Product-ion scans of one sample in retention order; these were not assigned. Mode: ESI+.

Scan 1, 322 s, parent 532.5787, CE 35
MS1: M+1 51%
ProductMz: 163.0774 203.1898 219.0568 248.9178 280.1853 380.9270 392.0198 416.1698 468.1793 469.7054 476.2177 479.3268 485.9765 514.5849
height: 39 40 48 41 38 38 69 38 62 43 59 44 39 100

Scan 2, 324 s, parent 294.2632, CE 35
ProductMz: 173.0138 192.1520 207.1704 249.0425 252.3042 252.9276 257.7624 276.0996 277.1055
height: 4 1 1 100 2 7 1 3 3

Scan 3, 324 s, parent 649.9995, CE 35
ProductMz: 397.4243 398.8701 493.3864 591.0362 593.2852 604.4337 605.4758 615.5565 631.4822 633.2399
height: 28 41 20 36 47 100 34 18 26 57

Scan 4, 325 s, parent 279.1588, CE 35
ProductMz: 121.0866 147.0746 149.0304 166.9908 189.0803 204.8747 221.1863 232.9590 237.2646 238.0774 243.0834 251.0519 257.7254 261.1199
height: 4 4 37 11 4 100 14 8 5 10 6 3 2 25

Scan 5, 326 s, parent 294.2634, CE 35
ProductMz: 173.1027 249.0387 253.0156 266.1155 275.9957 277.0831
height: 2 100 8 1 7 1

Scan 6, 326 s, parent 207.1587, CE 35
ProductMz: 88.8949 123.0370 133.0750 144.9955 147.1323 150.9999 161.0913 162.9877 165.0713 165.9575 176.1406 179.0525 186.1490 189.1155
height: 18 3 51 24 1 100 5 2 1 3 4 3 1 19

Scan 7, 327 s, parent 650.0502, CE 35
ProductMz: 373.8036 561.2874 563.3558 569.6082 580.1761 585.4620 619.9899 629.8561 631.1721
height: 100 46 82 48 10 36 43 28 52

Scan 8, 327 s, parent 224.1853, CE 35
ProductMz: 165.1958 166.0826 178.0108 179.0165 180.0111 182.9510 193.0535 196.0201 200.9573 205.9728 207.0995 207.9966
height: 1 2 5 1 2 100 3 1 7 8 73 8

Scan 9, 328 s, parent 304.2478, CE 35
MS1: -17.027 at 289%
ProductMz: 199.1195 222.9476 242.1581 258.2478 258.9445 262.9069 263.8747 280.7227 281.8293 283.7122 285.3501 286.3038 287.0565 295.0940
height: 6 7 5 20 16 84 33 18 7 6 9 100 36 5

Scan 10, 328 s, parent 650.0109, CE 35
ProductMz: 225.2516 282.2384 283.3500 341.0244 591.1971 594.8210 631.3994 633.4512
height: 44 30 58 100 33 83 80 73

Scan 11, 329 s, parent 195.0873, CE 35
ProductMz: 88.9853 106.9365 133.0605 135.0278 137.9447 149.0565 151.0946 152.9709 153.9970 163.0478 167.0591 176.9700
height: 23 4 19 1 100 2 5 2 2 3 2 20

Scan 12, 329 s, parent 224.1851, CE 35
ProductMz: 154.1997 177.2206 178.0771 179.1019 180.0139 182.8675 193.1818 196.0563 200.8202 207.1629 208.0965
height: 2 1 5 1 1 100 2 2 6 85 10

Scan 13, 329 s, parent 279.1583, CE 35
ProductMz: 80.8983 95.0693 148.9548 154.9681 166.9751 201.0216 204.8748 221.0686 223.0786 233.1405 237.2805 238.0015 243.2444 261.1420
height: 3 3 31 3 16 4 100 4 7 6 11 4 7 25

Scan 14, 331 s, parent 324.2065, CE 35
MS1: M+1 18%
ProductMz: 212.1133 268.1334 279.1734
height: 3 100 2

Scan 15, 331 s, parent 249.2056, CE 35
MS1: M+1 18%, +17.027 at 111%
ProductMz: 100.9888 114.9492 116.9441 135.1278 172.9960 175.1164 192.9940 203.0048 204.9079 206.9757 207.9912 220.9564 231.0419
height: 6 30 13 1 100 9 4 5 1 1 2 4 14

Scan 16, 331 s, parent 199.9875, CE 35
ProductMz: 158.8848 181.0243 182.0724
height: 100 1 2

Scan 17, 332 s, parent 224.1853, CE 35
ProductMz: 150.0833 162.0976 178.0466 179.0172 182.8018 188.0771 196.0002 200.8396 206.1667 207.1069 208.0131 210.0153
height: 2 1 4 2 100 2 3 5 8 76 10 1

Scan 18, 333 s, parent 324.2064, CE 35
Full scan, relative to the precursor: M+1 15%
ProductMz: 212.0946 268.1904 279.2046
height: 4 100 2

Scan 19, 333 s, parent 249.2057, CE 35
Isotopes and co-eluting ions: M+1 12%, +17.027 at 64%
ProductMz: 98.8963 100.9290 114.8917 116.9086 134.9204 159.0797 161.0458 172.9852 175.0104 191.1290 192.9957 203.0275 220.9312 230.9960
height: 1 6 34 12 2 1 1 100 8 2 3 5 2 13

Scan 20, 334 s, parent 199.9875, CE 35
ProductMz: 97.0450 98.0350 111.0778 158.9823 176.7845 182.1251
height: 1 1 2 100 1 2

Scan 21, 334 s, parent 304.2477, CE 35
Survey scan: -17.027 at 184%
ProductMz: 158.1804 183.0499 195.1558 240.9374 258.2100 259.0312 262.8739 263.8857 268.1582 273.2527 275.9927 283.3411 286.0461 287.0445
height: 6 6 6 5 10 19 100 22 10 4 7 7 56 69

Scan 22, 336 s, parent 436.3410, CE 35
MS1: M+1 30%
ProductMz: 148.9957 278.7968 390.9918 395.2169 417.9151 419.3348
height: 4 1 100 2 2 2

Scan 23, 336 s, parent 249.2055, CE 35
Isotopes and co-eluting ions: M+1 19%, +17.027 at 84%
ProductMz: 100.9269 114.9097 116.9339 159.0865 161.0042 173.1041 175.0130 191.0958 193.1978 203.0744 207.0925 208.0254 221.0876 231.1607
height: 5 35 13 1 2 100 12 2 1 6 2 2 6 12

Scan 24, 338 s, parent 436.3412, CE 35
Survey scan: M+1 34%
ProductMz: 149.0602 348.7126 390.8946 391.9224 418.2475 419.2569
height: 3 1 100 3 3 3

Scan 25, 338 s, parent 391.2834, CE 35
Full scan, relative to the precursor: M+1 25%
ProductMz: 148.9909 149.9939 166.9671 168.0139 261.2828 278.9287 280.0834 332.8262 346.2153 347.1475 350.7180 360.1471 360.9578 374.2490
height: 100 43 14 3 6 21 27 2 5 2 1 2 2 7

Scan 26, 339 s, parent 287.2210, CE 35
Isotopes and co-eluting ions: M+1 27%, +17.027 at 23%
ProductMz: 174.8379 187.1060 199.1002 203.0352 223.0208 224.9418 229.1468 231.1430 245.8710 259.1645 268.2849 269.2148 270.1190 272.0563
height: 20 15 22 70 18 23 17 16 26 25 85 100 16 31

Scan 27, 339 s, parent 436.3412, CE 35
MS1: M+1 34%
ProductMz: 167.1501 253.0730 268.2639 280.1314 283.1591 315.2586 335.3362 337.1055 355.1266 358.0391 391.4565 392.0672 393.2116 419.2437
height: 7 3 3 8 3 2 3 10 7 3 43 100 5 12

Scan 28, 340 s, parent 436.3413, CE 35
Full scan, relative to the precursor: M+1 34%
ProductMz: 278.9490 390.4039 391.0839 419.1883
height: 2 15 100 2

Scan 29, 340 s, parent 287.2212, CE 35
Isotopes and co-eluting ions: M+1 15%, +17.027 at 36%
ProductMz: 145.0828 162.9776 174.7892 188.9220 203.1088 223.0242 225.0895 227.0939 229.2495 241.1233 242.8248 256.3023 258.9424 269.2628
height: 12 11 32 14 62 21 25 23 15 34 14 11 14 100

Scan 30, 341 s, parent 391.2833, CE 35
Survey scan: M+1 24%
ProductMz: 112.9744 148.9640 150.0640 167.0410 168.0954 279.0678 280.0635 294.8405 332.7374 347.0592 351.0678 356.7951 374.0286 375.2384
height: 2 100 64 42 17 19 32 4 5 8 2 5 3 10

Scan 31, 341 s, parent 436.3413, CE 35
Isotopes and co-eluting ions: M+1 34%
ProductMz: 148.9936 161.0396 340.3049 375.9779 378.2636 379.2677 391.0653 392.1447 395.8888 405.1579 409.2841 418.7799 419.7202 421.1470
height: 3 3 3 2 6 4 18 100 3 4 2 4 8 4

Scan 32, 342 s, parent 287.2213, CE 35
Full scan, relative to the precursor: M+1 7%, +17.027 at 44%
ProductMz: 111.0242 149.0957 174.9585 199.1178 203.1158 211.0677 213.1535 225.0491 231.0453 243.2048 259.2430 268.3194 269.2418 270.1273
height: 7 7 20 16 69 7 8 34 7 9 23 92 100 10

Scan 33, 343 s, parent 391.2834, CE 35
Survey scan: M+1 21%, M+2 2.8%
ProductMz: 148.9604 150.0352 167.0159 168.1360 261.1088 262.0472 278.9880 280.0921 302.9528 346.9129 351.1466 374.3130 374.9830 378.0459
height: 100 61 13 2 8 3 7 34 4 6 5 5 13 4

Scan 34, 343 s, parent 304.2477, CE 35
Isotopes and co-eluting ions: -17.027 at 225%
ProductMz: 120.9558 197.9111 212.0547 225.0424 232.2059 244.9970 257.8865 258.9963 262.9029 263.8934 280.7259 283.1505 286.1700 286.8896
height: 5 5 4 4 5 7 9 14 100 6 16 7 47 49

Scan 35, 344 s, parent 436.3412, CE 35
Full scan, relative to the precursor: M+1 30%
ProductMz: 150.1989 228.2216 242.7329 260.0418 299.2648 339.2320 355.1155 379.3992 390.9869 392.0637 395.9731 396.8916 419.3374 428.2314
height: 1 1 2 1 3 1 3 1 12 100 9 2 4 1

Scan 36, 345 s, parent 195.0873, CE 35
ProductMz: 88.9888 107.0312 109.9769 133.0832 134.9658 137.9620 149.0469 150.9779 153.0810 154.0192 163.0531 166.9668 177.1130
height: 20 2 3 17 1 100 2 7 1 2 2 4 17

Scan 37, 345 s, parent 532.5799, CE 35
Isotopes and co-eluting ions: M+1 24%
ProductMz: 282.3508 283.2745 297.3495 371.9952 378.8298 409.6673 425.3566 431.9396 455.1039 473.4499 486.1125 491.5818 515.2590 524.2106
height: 100 4 3 3 8 2 3 2 3 3 3 9 8 2

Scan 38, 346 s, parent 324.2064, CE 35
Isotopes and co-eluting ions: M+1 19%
ProductMz: 212.0811 213.2035 268.1642 269.1779 279.8612 282.8799 297.1140 304.9162 307.1653 308.1259
height: 1 2 62 100 1 2 2 1 4 1

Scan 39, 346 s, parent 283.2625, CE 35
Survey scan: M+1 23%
ProductMz: 88.9923 94.9824 109.0218 120.9902 132.9677 177.1071 195.1116 237.1227 239.2248 241.1213 241.9524 247.2454 265.2143 266.0074
height: 26 13 18 9 53 39 10 8 12 16 18 48 100 11

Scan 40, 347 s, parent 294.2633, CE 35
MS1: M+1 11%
ProductMz: 172.9711 230.9446 249.0215 252.9547 270.9830 276.0252
height: 2 1 100 3 1 4

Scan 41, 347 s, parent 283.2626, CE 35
ProductMz: 88.9921 94.9947 109.0288 121.0250 133.0877 135.0561 149.0554 163.0886 165.1883 177.0231 195.0150 241.0856 247.2635 265.2089
height: 31 15 13 10 33 25 9 9 8 51 14 17 32 100

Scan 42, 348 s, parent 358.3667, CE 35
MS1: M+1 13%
ProductMz: 106.0560 286.2685 295.2311 298.2904 299.2183 312.3031 313.1200 316.9622 340.4133 341.3231
height: 3 3 1 7 1 6 3 2 100 3

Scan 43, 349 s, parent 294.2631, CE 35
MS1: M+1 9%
ProductMz: 173.0332 249.0905 253.0130 253.8040 275.9799 276.9880
height: 2 100 3 1 3 2

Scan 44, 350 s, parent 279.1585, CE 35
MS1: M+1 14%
ProductMz: 123.0991 139.0504 146.9560 149.0143 166.9875 189.0484 203.1674 204.8224 221.0994 222.9465 233.2655 243.1373 251.1355 261.0781
height: 3 3 4 37 9 4 7 100 6 4 5 6 5 28

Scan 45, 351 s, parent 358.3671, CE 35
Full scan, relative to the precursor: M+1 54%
ProductMz: 105.9456 148.9277 210.0208 255.0092 277.2513 298.3723 312.3537 313.3774 314.3082 314.9759 317.0927 322.1262 327.3447 338.7091
height: 30 8 12 15 10 97 100 15 42 20 10 10 11 9

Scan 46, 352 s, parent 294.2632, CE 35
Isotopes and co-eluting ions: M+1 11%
ProductMz: 173.0143 249.1148 252.9132 276.0824
height: 3 100 5 3

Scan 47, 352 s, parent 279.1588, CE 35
ProductMz: 95.0480 149.0043 167.0242 187.1800 195.2437 201.1060 204.7974 220.1460 221.1292 223.2739 233.0122 235.2710 251.0080 261.1964
height: 3 28 6 4 4 3 100 5 4 4 5 2 6 26

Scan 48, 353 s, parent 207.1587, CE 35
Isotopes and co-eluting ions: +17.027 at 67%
ProductMz: 89.0089 100.9223 133.0831 135.0394 137.1056 145.0337 146.9968 151.0978 161.0543 163.1677 166.0311 177.0290 179.0485 189.0660
height: 22 2 48 2 2 32 6 100 5 2 2 2 4 20

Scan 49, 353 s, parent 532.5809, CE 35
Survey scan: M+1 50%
ProductMz: 278.7603 311.2582 351.3027 411.8979 413.0942 452.8669 468.3707 488.7646 490.4774 491.4471 507.8325 512.1827 514.2021 515.3682
height: 13 10 16 11 31 48 19 16 78 40 10 23 20 100

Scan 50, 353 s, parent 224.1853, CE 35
ProductMz: 153.9740 164.0960 165.8806 177.0611 178.1675 179.2076 182.8977 196.0051 200.8075 203.1785 207.1164 208.0371 210.1216
height: 1 1 2 1 6 2 100 6 6 1 100 7 2

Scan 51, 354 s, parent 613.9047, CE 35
ProductMz: 225.2690 270.1285 286.9248 297.3000 307.2258 356.0410 393.9064 424.1409 501.8806 567.7050 572.6989 595.6024 596.4849 597.4582
height: 78 27 51 33 22 21 44 27 31 42 52 94 100 33

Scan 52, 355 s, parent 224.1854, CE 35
ProductMz: 154.0310 163.9847 165.9595 178.0408 179.2004 180.0690 182.8466 195.9633 200.8122 204.1618 206.0564 207.0740 208.0192 209.9583
height: 1 1 2 5 2 2 100 3 5 1 7 83 8 1

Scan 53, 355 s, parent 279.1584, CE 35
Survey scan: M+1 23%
ProductMz: 113.1319 148.9592 163.0504 166.9590 172.9659 201.1385 204.9195 223.1749 232.9406 235.1161 237.7411 243.2628 250.0605 261.2129
height: 3 36 2 12 2 5 100 2 8 4 10 9 3 38

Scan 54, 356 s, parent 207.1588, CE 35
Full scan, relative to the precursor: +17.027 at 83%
ProductMz: 88.9239 101.0257 119.1016 131.0673 132.9919 145.0557 147.1453 151.0252 161.0368 163.0913 165.1263 166.0020 179.1674 189.0879
height: 22 2 1 2 53 30 2 100 3 2 3 2 6 27

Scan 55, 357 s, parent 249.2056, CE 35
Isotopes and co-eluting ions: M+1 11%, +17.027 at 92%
ProductMz: 100.9165 114.9080 116.9762 134.8589 159.0943 161.0307 172.9980 174.9838 191.1659 202.9967 205.1013 206.8663 221.0513 231.0660
height: 5 27 12 1 2 1 100 9 1 2 1 2 3 12

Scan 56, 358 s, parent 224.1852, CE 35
ProductMz: 164.0719 164.9910 177.8531 179.1596 179.8693 182.9565 195.0338 196.1469 200.8072 206.1526 207.0901 208.1271
height: 3 1 2 1 2 100 1 2 3 9 85 9

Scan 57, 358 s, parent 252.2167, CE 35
ProductMz: 104.9553 151.0636 175.0894 176.0857 192.2006 193.1311 194.1997 207.1514 211.0542 223.8817 229.0855 234.0578 235.1621 238.2633
height: 3 14 3 2 3 2 2 100 23 2 2 12 9 3

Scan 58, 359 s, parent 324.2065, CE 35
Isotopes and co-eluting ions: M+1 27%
ProductMz: 212.1585 268.1645 279.0826
height: 3 100 2

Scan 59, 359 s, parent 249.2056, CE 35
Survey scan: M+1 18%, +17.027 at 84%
ProductMz: 100.8841 114.9105 116.9335 172.9924 174.9567 191.0776 193.1996 203.2041 207.0655 221.2615 230.9996
height: 5 34 14 100 6 3 2 4 2 1 12

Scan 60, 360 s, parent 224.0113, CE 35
ProductMz: 137.0289 152.1313 153.1350 166.0130 177.1543 178.0237 178.9658 179.8310 182.8835 196.0844 200.8232 202.9925 206.9456 208.0647
height: 1 2 6 2 1 7 2 2 100 2 5 1 43 10

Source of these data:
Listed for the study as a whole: Petroselinum crispum, blank sample
MS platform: LTQ-FT (Thermo Fisher Scientific)
Sample: treatment: greenhouse grown, 34S labeled; cultivar: Paramount; tissue: shoot
Dataset: LC-MS analysis of parsley
Repository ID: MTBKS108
